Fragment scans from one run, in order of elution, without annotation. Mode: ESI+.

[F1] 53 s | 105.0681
**S 33-100%** 51.013
**M 8-33%** 77.027, 50.006
**W 0-8%** 53.027, 66.034

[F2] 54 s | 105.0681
**S 33-100%** 77.026
**M 8-33%** 78.029, 79.041, 103.040, 80.045
**W 0-8%** 53.028, 52.013, 51.013, 66.024, 56.955, 81.047

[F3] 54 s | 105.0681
**S 33-100%** 77.026, 51.012
**M 8-33%** 79.041, 103.040, 78.029, 53.025
**W 0-8%** 80.037, 65.025, 80.045, 52.015

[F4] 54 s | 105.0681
**S 33-100%** 51.012
**M 8-33%** 77.026, 50.004, 52.015

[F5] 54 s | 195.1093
**S 33-100%** 169.116, 70.052, 141.085, 86.083, 89.044
**M 8-33%** 181.116, 98.047, 84.033, 69.058, 113.092, 178.066, 113.109, 154.069, 127.036, 135.079, 82.048, 167.053, 95.036, 167.947, 167.975, 80.929
**W 0-8%** 58.055

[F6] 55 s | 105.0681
**S 33-100%** 77.026
**M 8-33%** 79.042, 78.030, 103.040, 51.011, 53.028
**W 0-8%** 80.036

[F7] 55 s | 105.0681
**S 33-100%** 77.026
**M 8-33%** 51.012, 79.042, 78.030, 103.041
**W 0-8%** 55.007, 53.027, 65.028, 80.042

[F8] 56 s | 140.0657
**S 33-100%** 65.025, 63.011, 115.040, 91.041
**M 8-33%** 56.929, 88.012, 70.981, 55.921, 114.034
**W 0-8%** 51.013

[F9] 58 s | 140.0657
**S 33-100%** 96.066
**M 8-33%** 52.988, 97.068, 70.053, 124.096, 55.043, 74.082
**W 0-8%** 81.041, 110.056, 82.985, 98.044, 121.949, 114.035, 98.996, 112.991, 116.033, 103.883

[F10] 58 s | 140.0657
**S 33-100%** 96.066, 115.040, 81.041
**M 8-33%** 89.024, 109.039, 70.999, 55.010, 74.085, 117.056, 126.018, 82.019, 57.009, 85.017
**W 0-8%** 116.033, 72.033, 82.986, 58.055, 128.044, 80.984, 57.044

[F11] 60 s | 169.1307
**S 33-100%** 124.097, 70.053, 141.124
**M 8-33%** 114.091
**W 0-8%** 151.023, 128.044, 127.013, 71.057, 143.062, 144.044, 151.061, 126.113, 67.040, 124.002, 127.075, 128.855, 85.027, 128.000, 96.064

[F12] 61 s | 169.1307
**S 33-100%** 70.053
**M 8-33%** 115.040, 55.042, 72.068, 68.036, 75.011, 116.044, 116.021
**W 0-8%** 96.046, 71.055, 91.041, 141.038, 94.052, 57.060, 124.094, 155.042, 117.045, 65.031, 58.051, 111.049, 77.024, 67.043

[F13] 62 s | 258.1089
**S 33-100%** 184.058, 199.084, 212.088, 145.071, 121.049, 70.051, 230.059, 167.071, 184.093
**M 8-33%** 213.055, 150.041, 243.098, 185.063, 201.129, 172.059, 198.078, 240.085, 148.940, 193.043, 107.033, 160.058, 68.035

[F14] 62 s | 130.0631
**S 33-100%** 77.026, 51.012
**M 8-33%** 58.053, 78.030
**W 0-8%** 90.037, 63.009, 79.040, 85.932, 73.998, 54.021, 103.046, 102.029, 75.010, 89.028

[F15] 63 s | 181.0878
**S 33-100%** 70.053, 127.039, 77.026
**M 8-33%** 125.054, 154.052, 128.038, 101.025, 56.038, 130.049, 153.041, 126.033, 179.045, 98.046, 78.027, 102.036
**W 0-8%** 129.052, 71.057, 141.039, 103.029, 84.032, 152.034, 124.025

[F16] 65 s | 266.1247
**S 33-100%** 249.086, 167.043, 109.067, 135.041
**M 8-33%** 248.159, 233.141, 188.058, 239.122

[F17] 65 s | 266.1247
**S 33-100%** 208.079, 223.065, 130.047, 195.062, 224.072
**M 8-33%** 222.087, 210.090, 134.063, 105.057, 239.097, 240.088, 224.091, 121.049, 251.064, 182.075, 134.088, 149.053, 194.081, 221.099, 222.048, 162.071, 236.070

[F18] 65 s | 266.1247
**S 33-100%** 130.051, 246.089, 248.096, 206.073, 207.082, 167.044, 222.082, 195.074, 110.046, 134.068, 168.051
**M 8-33%** 103.040, 136.998, 80.037, 220.062, 142.049, 132.048, 108.063, 157.059, 117.053, 148.060, 154.049

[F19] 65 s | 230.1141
**S 33-100%** 121.051, 105.056
**M 8-33%** 145.047, 187.094, 111.077, 106.022, 77.027, 98.085, 84.031, 93.054, 125.989, 124.030, 183.088
**W 0-8%** 134.972, 188.053, 110.044, 144.064

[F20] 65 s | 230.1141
**S 33-100%** 105.057, 121.051, 111.076
**M 8-33%** 77.026, 79.039, 106.061, 175.017, 172.059
**W 0-8%** 203.086, 138.042, 173.067, 146.066, 149.092, 110.046, 126.035, 122.055, 94.993, 133.053, 161.058, 170.052, 70.051, 134.079

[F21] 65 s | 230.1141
**S 33-100%** 77.026, 103.039
**M 8-33%** 93.057, 111.077, 91.041, 79.041, 70.052, 105.057, 51.011, 92.043, 142.034, 71.056, 120.026, 118.055, 106.062
**W 0-8%** 149.053, 141.050, 98.044, 215.088, 130.047, 145.047, 115.040

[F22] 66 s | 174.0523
**S 33-100%** 145.015, 91.041, 148.059, 149.045, 158.044, 156.023, 118.048
**M 8-33%** 146.067, 105.059, 159.053, 146.045, 159.070, 115.073, 107.036, 132.032, 129.056, 105.995, 134.015, 132.067, 147.980, 89.023
**W 0-8%** 157.016

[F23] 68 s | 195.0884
**S 33-100%** 134.046, 167.045, 126.109, 105.059, 149.042, 141.051, 98.085, 124.058, 65.026, 152.093, 154.076, 165.133
**M 8-33%** 115.045, 180.061, 94.055

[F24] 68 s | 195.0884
**S 33-100%** 105.056, 122.044, 55.044, 140.039, 108.067, 167.048, 110.009, 168.069, 124.083, 148.056, 126.113
**M 8-33%** 180.048, 181.061, 99.050, 138.070, 96.035, 66.021, 150.079, 167.005, 123.053, 155.066, 155.088

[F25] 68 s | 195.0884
**S 33-100%** 115.041
**M 8-33%** 140.036, 166.040, 63.011, 168.053, 167.052, 90.032, 70.055, 193.062, 91.027, 124.032, 130.049
**W 0-8%** 160.005, 158.070, 109.051, 144.069, 113.024, 143.042, 116.041, 91.039, 178.044, 81.023

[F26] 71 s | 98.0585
**S 33-100%** 70.053
**M 8-33%** 68.038, 53.030, 65.023, 71.025
**W 0-8%** 80.039, 71.055

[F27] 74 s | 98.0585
**S 33-100%** 70.052
**W 0-8%** 68.041, 53.025, 72.923, 54.024, 71.053, 71.916, 69.045, 56.929, 55.043

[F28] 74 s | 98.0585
**S 33-100%** 70.053
**M 8-33%** 68.038
**W 0-8%** 80.036, 70.945, 82.053, 53.029, 72.926

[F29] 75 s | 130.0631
**S 33-100%** 77.029, 106.052, 103.041, 105.016, 105.046, 106.017, 59.020, 80.039
**M 8-33%** 101.002, 73.014, 117.044, 91.041, 102.031

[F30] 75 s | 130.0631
**S 33-100%** 103.041, 77.025, 60.068
**M 8-33%** 128.036, 58.054, 104.040, 59.060, 91.045
**W 0-8%** 79.040, 117.042, 52.990, 55.042, 116.035, 57.057, 106.051

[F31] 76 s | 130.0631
**S 33-100%** 77.026, 51.011
**M 8-33%** 78.020
**W 0-8%** 78.029, 52.018, 96.030, 90.030, 58.054, 103.040, 50.003, 59.019, 54.022

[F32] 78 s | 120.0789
**S 33-100%** 103.026, 77.013
**M 8-33%** 91.027, 78.012, 65.014, 53.017, 92.026, 56.026, 67.030, 93.042, 80.022, 79.026
**W 0-8%** 67.004, 105.997, 82.039, 56.033

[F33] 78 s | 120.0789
**S 33-100%** 77.013, 51.000
**M 8-33%** 91.030, 52.002, 78.017, 94.036, 92.018
**W 0-8%** 53.993, 65.012, 94.012, 53.015, 64.009

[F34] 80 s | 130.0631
**S 33-100%** 103.042, 77.028
**M 8-33%** 58.056, 73.016, 51.011
**W 0-8%** 128.039, 117.048, 101.025, 104.047, 71.017, 105.020, 106.056, 114.991, 79.029, 118.047

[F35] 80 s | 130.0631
**S 33-100%** 77.028, 51.012
**M 8-33%** 78.030
**W 0-8%** 102.034, 52.014, 75.010, 128.029, 103.042, 66.035, 114.986, 54.030, 58.054, 53.028

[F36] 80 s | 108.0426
**S 33-100%** 53.029, 81.039, 55.007, 66.035, 80.038, 55.044
**M 8-33%** 81.020, 79.044, 83.056, 83.035, 78.017, 93.059, 63.012, 91.040, 82.051, 93.019, 67.041, 56.037, 65.023
**W 0-8%** 70.052, 55.921, 92.037

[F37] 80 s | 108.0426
**S 33-100%** 80.038, 53.028, 51.014, 55.923, 54.030, 65.024
**M 8-33%** 81.042, 77.027, 52.019, 50.003, 78.027, 68.983, 66.038
**W 0-8%** 93.047

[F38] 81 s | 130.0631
**S 33-100%** 77.027, 51.013
**M 8-33%** 63.012, 58.054, 102.032, 67.932
**W 0-8%** 78.029, 115.041, 76.023, 91.041, 89.027, 52.014

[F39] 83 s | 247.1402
**S 33-100%** 120.066, 72.069, 174.109, 131.035
**M 8-33%** 191.089, 91.038, 100.058, 117.051, 229.114, 163.107, 157.096, 201.117, 130.049, 81.019, 229.068, 230.094
**W 0-8%** 131.113, 232.155, 125.056, 219.074, 93.055, 105.060

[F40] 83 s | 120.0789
**S 33-100%** 77.025, 103.038, 94.050, 55.005, 91.039
**M 8-33%** 106.009, 93.061, 55.043, 92.033, 78.029, 68.034, 64.964, 52.005, 95.027, 55.921, 93.024
**W 0-8%** 95.074, 51.010, 79.042

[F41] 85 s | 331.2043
**S 33-100%** 70.052, 105.057, 121.054, 196.099, 91.038, 184.064, 212.099, 122.050, 278.107, 170.083, 185.084, 287.100
**M 8-33%** 130.058, 169.066, 249.123, 81.042, 69.033, 162.075, 108.067, 146.972, 198.039, 301.078

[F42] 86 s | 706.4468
**S 33-100%** 706.449

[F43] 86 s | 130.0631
**S 33-100%** 103.041, 77.026
**M 8-33%** 128.039, 73.014, 117.041, 51.011, 104.045, 102.034
**W 0-8%** 89.026, 58.052, 78.029, 57.920, 105.030, 101.026, 59.060, 62.917

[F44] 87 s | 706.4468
**S 33-100%** 706.445
**W 0-8%** 706.569

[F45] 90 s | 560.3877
**S 33-100%** 382.149, 504.038
**M 8-33%** 457.368

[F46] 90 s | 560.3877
**S 33-100%** 453.847, 357.135, 140.044, 460.041, 306.054, 292.141, 73.013, 416.116, 557.188, 451.177
**M 8-33%** 557.691, 507.236

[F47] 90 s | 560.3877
**S 33-100%** 98.077, 193.150, 297.132, 195.057, 545.349, 173.116, 226.109, 110.040, 91.035, 261.093, 399.318, 291.178, 125.019, 206.162
**M 8-33%** 175.050, 251.750, 161.089, 56.041, 98.926, 132.871, 335.078, 150.113

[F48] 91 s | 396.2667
**S 33-100%** 244.085, 345.219, 167.129, 379.174, 247.086, 268.028, 205.059, 297.115, 188.088, 337.183, 342.096, 260.080
**M 8-33%** 248.068, 380.177, 184.080, 385.128, 255.074
**W 0-8%** 190.063, 381.310

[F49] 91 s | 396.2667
**S 33-100%** 72.063, 117.038, 172.049, 91.035, 96.059, 121.044, 278.962, 71.033, 203.108, 123.073, 113.015
**M 8-33%** 248.100, 336.143, 102.071, 260.086, 140.119, 266.101, 218.076, 105.050, 184.002, 219.072, 192.027

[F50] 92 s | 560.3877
**S 33-100%** 560.384
**M 8-33%** 140.057
**W 0-8%** 120.065, 454.108, 362.201, 546.325, 136.046, 280.082, 426.208, 133.074, 542.276, 274.120, 160.024, 315.267, 452.204, 235.077, 436.159, 200.970, 457.271, 502.237, 442.159, 514.108

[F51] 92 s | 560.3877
**S 33-100%** 560.383
**W 0-8%** 543.307, 248.069, 427.080, 399.217, 140.060, 408.128, 172.112, 160.059, 141.061, 436.224, 101.011, 137.043, 234.095, 243.042, 326.152, 265.149, 366.229, 532.325, 216.177, 325.135, 424.161

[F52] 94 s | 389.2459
**S 33-100%** 121.051, 145.094, 115.119, 105.059, 108.044, 91.043
**M 8-33%** 174.081, 134.047, 173.107, 127.027, 206.175, 273.151, 107.074, 143.110, 299.155, 225.059, 209.066, 175.018, 144.079, 282.089, 55.045, 128.034

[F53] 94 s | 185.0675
**S 33-100%** 140.036
**M 8-33%** 103.042, 115.040, 130.052, 141.041, 77.028, 167.049, 89.027, 113.027, 143.067, 114.029, 86.088, 158.052, 139.028
**W 0-8%** 168.049, 166.043, 118.026, 142.055, 87.015, 91.041, 132.042, 102.039

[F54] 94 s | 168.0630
**S 33-100%** 150.040, 81.021, 77.029, 128.093, 153.043, 153.076, 165.063
**M 8-33%** 151.060, 122.048, 142.048, 116.055, 156.056, 137.986, 140.053, 55.045, 55.007, 98.052, 141.056, 112.036

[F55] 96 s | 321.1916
**S 33-100%** 238.020, 76.986, 161.007, 122.058, 201.125, 167.089, 130.059, 285.204
**M 8-33%** 305.229, 294.136

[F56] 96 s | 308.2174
**S 33-100%** 291.059, 273.242, 142.018, 292.062, 79.041, 151.084, 263.068
**M 8-33%** 69.057, 293.148, 290.200, 252.086, 292.100, 291.190, 181.070, 121.053, 167.125, 217.137, 192.126

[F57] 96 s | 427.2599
**S 33-100%** 121.052, 105.057
**M 8-33%** 291.134, 309.145, 93.057, 77.028, 103.040, 263.138
**W 0-8%** 91.040, 122.052, 79.038, 292.142, 96.054, 94.061, 78.030, 410.288, 147.075, 149.031, 172.094, 117.057, 95.046, 159.073

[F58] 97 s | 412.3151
**S 33-100%** 72.071, 129.042, 70.051, 260.079, 245.099, 323.132, 98.083, 144.071, 99.980, 236.089, 271.098, 160.051, 172.119, 105.055, 368.193, 241.085, 220.029, 86.084, 217.120, 223.080, 273.120, 254.098

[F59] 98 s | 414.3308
**S 33-100%** 225.177, 165.065, 367.087, 327.141, 238.072, 399.189, 397.269, 397.211
**M 8-33%** 369.175, 139.052, 291.173, 397.236

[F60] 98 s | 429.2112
**S 33-100%** 105.058, 121.054, 309.146
**M 8-33%** 67.044, 98.086, 93.058, 264.142, 122.057, 263.141, 260.221, 310.155, 279.137, 119.075, 106.059, 72.068, 411.257, 291.132, 257.160, 201.986, 266.131, 200.105, 217.083

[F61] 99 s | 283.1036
**S 33-100%** 265.083, 167.048, 266.090, 222.066
**M 8-33%** 211.074, 223.071, 169.063, 247.073, 236.077, 206.071, 142.109, 195.077, 168.054, 207.075, 183.073, 115.028, 224.079, 195.042, 237.090, 219.078, 69.024, 148.062

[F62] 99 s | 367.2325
**S 33-100%** 313.246, 274.144, 280.113, 252.147, 307.090, 260.096, 250.084, 81.020, 148.104, 293.078, 109.094, 353.207, 349.132, 266.981, 339.004, 132.931
**M 8-33%** 365.088, 303.028, 291.128, 217.083, 290.010, 307.197

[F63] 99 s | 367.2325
**S 33-100%** 168.123, 121.054, 298.125, 99.069, 198.060, 155.110, 349.184, 276.161, 307.215, 275.118
**M 8-33%** 351.149, 317.995, 237.090, 114.114, 351.191, 202.109, 307.195, 352.213, 192.119, 135.068, 98.046, 312.145

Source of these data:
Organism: Antarctic bacteria
MS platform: Agilent QTOF
Title: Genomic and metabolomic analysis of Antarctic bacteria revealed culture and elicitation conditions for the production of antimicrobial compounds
